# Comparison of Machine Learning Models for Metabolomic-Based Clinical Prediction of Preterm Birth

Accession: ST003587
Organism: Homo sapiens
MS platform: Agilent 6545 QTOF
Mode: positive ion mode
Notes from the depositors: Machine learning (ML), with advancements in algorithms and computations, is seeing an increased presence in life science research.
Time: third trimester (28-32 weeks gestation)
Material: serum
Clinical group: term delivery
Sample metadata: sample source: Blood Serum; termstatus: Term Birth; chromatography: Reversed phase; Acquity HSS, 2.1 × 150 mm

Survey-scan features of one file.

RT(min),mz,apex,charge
10.42,285.203,1.4e3,-
10.42,776.570,8.9e2,1
10.42,365.134,6.9e2,-
10.42,587.271,6.8e2,-
10.42,489.338,5.2e3,1
10.42,402.258,4.2e3,-
10.42,285.152,4.1e3,-
10.42,104.106,1.8e3,-
10.42,569.299,1.8e3,1
10.42,484.382,1.4e3,-
10.42,294.139,9.4e2,-
10.42,399.780,7.5e2,-
10.43,289.640,2.3e3,2
10.43,263.197,1.2e3,-
10.43,290.639,1.1e3,2
10.43,606.306,8.4e2,-
10.43,612.322,7.7e2,1
10.43,140.067,2.3e3,-
10.43,782.530,1.5e3,1
10.43,629.312,6.8e2,-
10.44,402.759,1.8e3,-
10.44,633.926,8.9e2,2
10.44,247.226,1.3e3,-
10.44,440.356,1.1e3,-
10.44,393.187,6.8e2,-
10.45,636.404,1.9e3,2
10.45,480.342,9.2e2,-
10.45,533.147,7.3e2,-
10.46,517.354,1.6e3,-
10.46,482.359,1.2e3,-
10.46,308.278,9.1e2,-
10.46,396.330,7.5e2,-
10.46,291.252,7.3e2,-
10.47,331.223,2.2e3,-
10.47,317.208,8.2e2,-
10.48,327.249,2.0e3,1
10.49,545.379,1.7e3,1
10.49,258.111,8.6e2,2
10.50,249.124,3.6e3,2
10.50,504.350,2.2e3,1
10.51,161.096,4.9e3,1
10.51,575.332,4.2e3,1
10.51,277.179,2.1e3,-
10.51,203.106,2.0e3,-
10.51,497.241,1.5e3,1
10.51,57.069,1.3e3,-
10.51,441.283,1.1e3,-
10.51,300.089,1.1e3,-
10.51,318.062,7.2e2,-
10.51,315.134,4.9e3,1
10.51,497.820,4.0e3,2
10.51,503.257,1.9e3,-
10.51,199.093,1.9e3,2
10.51,367.147,9.6e2,-
10.51,486.326,9.5e2,-
10.51,175.111,7.2e2,-
10.52,494.840,3.3e3,2
10.52,614.391,2.6e3,1
10.52,259.063,1.1e3,-
10.52,178.580,1.0e3,-
10.53,611.913,1.3e3,2
10.54,614.892,1.6e3,-
10.54,547.380,3.1e3,-
10.56,91.007,1.4e3,-
10.57,737.500,5.4e3,1
10.57,283.223,1.7e3,1
10.57,581.367,8.9e2,-
10.57,313.212,7.1e2,-
10.57,380.244,1.5e3,2
10.58,732.544,9.5e2,-
10.59,590.401,9.4e2,-
10.59,537.337,8.4e2,1
10.60,69.994,4.9e3,-
10.60,589.900,1.6e3,1
10.62,592.378,3.6e3,2
10.62,472.827,2.8e3,-
10.62,493.311,1.0e3,1
10.63,365.134,3.1e3,1
10.63,405.260,8.8e2,-
10.63,927.620,7.6e2,-
10.64,317.207,1.9e3,-
10.64,473.329,1.4e3,-
10.64,449.285,9.1e2,1
10.65,361.233,9.9e2,-
10.65,335.182,5.4e3,1
10.65,236.164,2.1e3,1
10.65,142.976,1.2e3,-
10.66,444.306,1.3e3,1
10.66,259.063,6.9e2,-
10.67,262.143,2.5e3,-
10.67,199.093,2.3e3,2
10.67,296.152,7.3e2,-
10.67,178.580,4.6e3,2
10.67,101.950,1.3e3,-
10.67,464.312,1.3e3,-
10.67,161.096,1.1e3,-
10.68,335.218,9.5e2,-
10.71,687.438,7.6e2,-
10.71,693.474,4.7e3,-
10.71,283.223,2.0e3,-
10.71,568.388,1.1e3,-
10.71,688.518,8.8e2,1
10.72,570.365,4.0e3,1
10.73,311.197,1.3e3,1
10.73,503.353,1.2e3,-
10.74,570.866,2.4e3,2
10.74,567.887,1.7e3,1
10.74,694.477,1.4e3,-
10.74,451.315,1.3e3,-
10.74,883.594,1.1e3,1
10.75,371.275,1.2e3,-
10.75,124.964,1.2e3,-
10.77,453.793,3.0e3,2
10.77,450.814,2.5e3,-
10.77,354.262,9.1e2,-
10.78,508.374,6.8e2,-
10.79,665.424,1.3e3,2
10.80,335.124,1.1e3,-
10.80,567.348,1.9e3,1
10.80,281.171,1.4e3,-
10.81,548.352,4.8e3,-
10.81,545.874,2.3e3,-
10.81,367.186,7.0e2,-
10.83,548.854,2.7e3,2
10.83,546.375,1.2e3,2
10.84,91.504,3.8e3,-
10.85,295.166,1.1e3,-
10.86,409.197,2.3e3,1
10.87,640.934,8.6e2,-
10.87,429.302,8.1e2,-
10.88,649.448,2.7e3,1
10.88,157.083,1.3e3,-
10.88,643.412,1.5e3,2
10.89,431.278,4.8e3,2
10.89,428.801,1.5e3,-
10.90,379.186,5.0e3,1
10.91,354.262,7.2e2,-
10.91,840.571,6.9e2,-
10.91,526.840,2.3e3,-
10.92,331.187,4.5e3,1
10.92,567.348,1.3e3,-
10.92,490.335,1.1e3,1
10.92,517.273,9.5e2,-
10.92,518.367,8.0e2,-
10.93,339.156,3.4e3,1
10.93,523.861,2.1e3,1
10.93,839.568,1.7e3,-
10.93,140.067,1.4e3,-
10.93,695.395,1.2e3,-
10.93,239.131,8.4e2,-
10.93,343.223,8.1e2,-
10.94,280.160,1.4e3,-
10.94,369.127,8.4e2,-
10.95,524.362,1.2e3,2
10.95,526.339,4.4e3,1
10.96,579.291,3.1e3,1
10.96,324.216,2.8e3,1
10.97,411.092,1.5e3,1
10.98,445.293,7.6e2,-
10.98,92.503,7.0e2,-
10.99,621.900,1.2e3,2
11.00,618.920,9.6e2,2
11.01,315.228,1.0e3,-
11.02,409.767,1.1e3,-
11.02,253.143,1.0e3,-
11.02,621.398,1.9e3,-
11.04,379.187,5.5e3,1
11.04,354.263,2.0e3,-
11.04,309.205,1.2e3,-
11.05,547.379,7.5e2,1
11.05,353.207,1.0e3,1
11.06,409.265,2.4e3,1
11.06,257.174,6.9e2,-
11.07,501.848,2.1e3,2
11.07,795.542,1.8e3,1
11.07,504.326,4.8e3,2
11.07,605.422,1.3e3,-
11.08,503.353,1.3e3,-
11.10,331.223,2.1e3,1
11.10,327.228,2.1e3,1
11.10,459.327,1.8e3,1
11.11,596.908,1.0e3,2
11.12,599.386,2.0e3,-
11.12,327.249,5.0e3,1
11.12,415.302,2.9e3,1
11.13,166.070,8.5e2,-
11.13,371.275,3.7e3,1
11.13,186.583,1.9e3,2
11.15,599.887,1.3e3,-
11.16,581.364,1.2e3,-
11.18,480.336,9.0e2,-
11.20,482.313,3.8e3,-
11.20,479.835,1.7e3,-
11.20,577.874,1.3e3,2
11.21,574.894,1.2e3,2
11.21,482.814,1.9e3,2
11.21,361.176,1.5e3,-
11.21,297.239,1.3e3,-
11.22,751.515,1.6e3,1
11.25,577.372,2.3e3,-
11.28,349.176,1.2e3,-
11.30,391.186,9.7e2,-
11.31,439.188,1.4e3,1
11.32,385.167,7.3e2,-
11.32,211.111,8.1e2,-
11.32,190.598,6.9e2,-
11.34,555.359,2.1e3,1
11.34,509.307,1.5e3,1
11.35,361.176,1.5e3,1
11.36,460.801,1.3e3,-
11.36,555.861,1.3e3,2
11.36,321.239,1.1e3,-
11.37,457.821,1.3e3,-
11.37,552.881,1.2e3,2
11.37,707.489,1.1e3,-
11.39,460.299,2.4e3,1
11.39,650.420,8.7e2,-
11.42,223.988,1.0e3,-
11.45,605.421,7.8e2,1
11.45,313.212,4.8e3,1
11.45,479.260,1.1e3,1
11.46,201.975,1.2e3,-
11.47,327.228,1.6e3,-
11.47,182.961,9.6e2,-
11.48,533.346,2.0e3,1
11.48,723.427,7.7e2,1
11.49,628.406,8.0e2,2
11.50,530.869,1.2e3,2
11.50,533.848,1.3e3,-
11.50,561.395,1.1e3,-
11.52,438.286,1.7e3,2
11.52,353.172,1.1e3,-
11.52,517.369,9.9e2,1
11.52,435.808,7.7e2,-
11.53,743.395,7.4e2,1
11.54,325.212,1.1e3,-
11.55,233.189,1.1e3,-
11.55,429.317,9.1e2,-
11.56,473.343,1.0e3,1
11.60,512.502,2.5e3,1
11.62,103.955,4.1e3,-
11.63,511.333,2.0e3,2
11.63,508.855,9.1e2,-
11.65,606.393,9.1e2,2
11.68,228.232,8.6e2,-
11.68,416.273,8.1e2,-
11.70,311.218,7.2e2,-
11.71,549.337,1.5e3,1
11.73,493.275,1.3e3,1
11.76,584.380,9.3e2,-
11.76,486.842,6.9e2,-
11.78,297.239,2.1e3,1
11.78,341.265,1.1e3,-
11.78,315.228,1.5e3,1
11.79,199.169,2.2e3,-
11.79,111.116,1.6e3,-
11.79,332.278,1.4e3,-
11.80,489.320,1.2e3,2
11.84,313.233,1.4e3,-
11.84,359.150,1.3e3,1
11.85,303.230,7.5e2,-
11.91,562.367,7.9e2,-
11.93,335.150,1.6e3,1
11.94,466.533,2.6e3,1
11.95,473.286,9.1e2,-
11.97,105.953,1.6e3,-
11.98,467.307,7.6e2,2
11.99,355.280,1.8e3,1
12.01,311.255,2.9e3,-
12.02,540.533,3.5e3,1
12.03,498.377,7.4e2,-
12.04,509.379,1.9e3,1
12.04,489.353,1.3e3,1
12.04,751.458,9.6e2,1
12.05,475.301,2.6e3,1
12.05,140.067,1.4e3,-
12.05,497.283,7.5e2,-
12.05,487.338,7.3e2,-
12.05,397.293,7.1e2,-
12.05,257.174,6.7e2,-
12.05,226.950,2.6e3,-
12.05,432.330,1.8e3,1
12.05,415.304,1.5e3,1
12.05,527.255,1.3e3,1
12.05,533.379,7.8e2,-
12.06,90.976,1.3e3,-
12.06,326.161,1.1e3,-
12.06,537.338,1.3e3,1
12.06,575.410,7.3e2,-
12.07,485.111,2.6e3,1
12.08,507.291,1.7e3,1
12.09,531.381,7.5e2,1
12.12,487.357,8.7e2,-
12.14,101.070,7.7e2,-
12.15,443.332,8.0e2,-
12.15,118.122,1.5e3,-
12.17,124.087,2.1e3,-
12.21,111.020,7.0e2,-
12.21,373.210,3.2e3,1
12.21,329.246,3.1e3,1
12.21,441.200,8.5e2,1
12.25,563.353,1.0e3,1
12.27,311.149,2.0e3,1
12.27,352.177,5.3e3,1
12.32,490.351,2.1e3,1
12.32,115.963,1.3e3,-
12.32,520.580,1.2e3,-
12.34,508.579,8.6e2,-
12.35,809.500,1.1e3,1
12.36,467.275,7.0e2,-
12.37,305.246,4.6e3,1
12.37,140.068,1.9e3,-
12.37,451.301,1.0e3,-
12.37,687.387,6.7e2,-
12.38,349.210,2.3e3,1
12.38,417.197,1.1e3,-
12.39,365.160,1.2e3,-
12.39,429.153,1.7e3,1
12.41,535.395,9.1e2,1
12.42,381.203,1.2e3,1
12.42,576.330,7.0e2,1
12.43,100.956,1.8e3,-
12.43,141.983,6.8e2,-
12.44,357.238,8.2e2,-
12.44,142.991,8.0e2,-
12.44,98.961,5.4e3,-
12.44,186.980,3.4e3,1
12.44,139.988,1.9e3,-
12.44,114.956,9.3e2,-
12.45,99.968,2.7e3,-
12.45,243.883,1.3e3,-
12.45,143.959,5.4e3,-
12.45,145.954,2.5e3,-
12.45,140.995,1.7e3,-
12.45,126.967,1.0e3,-
12.45,101.964,1.0e3,-
12.46,85.941,1.1e3,-
12.46,568.564,1.0e3,-
12.47,548.393,2.1e3,1
12.48,525.317,5.4e3,1
12.48,451.301,1.6e3,1
12.49,140.067,2.6e3,-
12.49,559.394,1.5e3,1
12.49,343.220,9.9e2,-
12.49,511.335,9.6e2,1
12.49,507.363,7.0e2,-
12.50,489.353,2.3e3,1
12.50,405.153,1.7e3,1
12.50,485.320,1.4e3,1
12.50,513.352,1.1e3,1
12.50,325.210,8.9e2,-
12.50,515.368,8.3e2,-
12.50,707.374,7.9e2,1
12.50,226.950,3.1e3,-
12.50,463.337,2.7e3,1
12.50,561.410,1.2e3,1
12.50,281.247,1.1e3,-
12.50,393.197,1.1e3,-
12.50,341.159,9.4e2,-
12.51,557.378,2.3e3,1
12.51,90.976,1.7e3,-
12.51,437.192,1.6e3,-
12.51,353.265,8.4e2,-
12.52,523.599,5.2e3,1
12.52,531.362,1.6e3,1
12.52,487.338,1.4e3,1
12.53,509.380,4.4e3,1
12.56,381.202,1.3e3,-
12.58,548.611,9.1e2,-
12.59,477.354,6.7e2,-
12.60,143.959,4.4e3,-
12.60,123.091,2.3e3,-
12.60,114.956,9.5e2,-
12.60,142.991,7.4e2,-
12.61,140.995,1.6e3,-
12.61,101.964,9.3e2,-
12.63,145.954,1.7e3,-
12.63,243.883,1.4e3,-
12.63,536.611,7.2e2,-
12.66,284.910,8.6e2,-
12.75,363.182,5.4e3,1
12.76,574.408,8.3e2,1
12.77,460.267,1.6e3,-
12.85,502.387,2.1e3,1
12.90,469.387,2.5e3,1
12.91,514.444,1.6e3,1
12.91,521.418,1.0e3,1
12.96,584.487,9.3e2,1
12.97,605.376,8.1e2,1
12.98,583.393,3.8e3,1
12.98,513.351,3.0e3,1
12.98,559.393,1.7e3,1
12.98,591.384,1.2e3,1
12.98,535.333,8.2e2,-
12.98,537.411,2.7e3,1
12.98,489.353,1.6e3,-
12.98,543.399,7.0e2,-
12.99,90.976,2.7e3,-
12.99,586.502,2.0e3,1
12.99,140.067,1.7e3,-
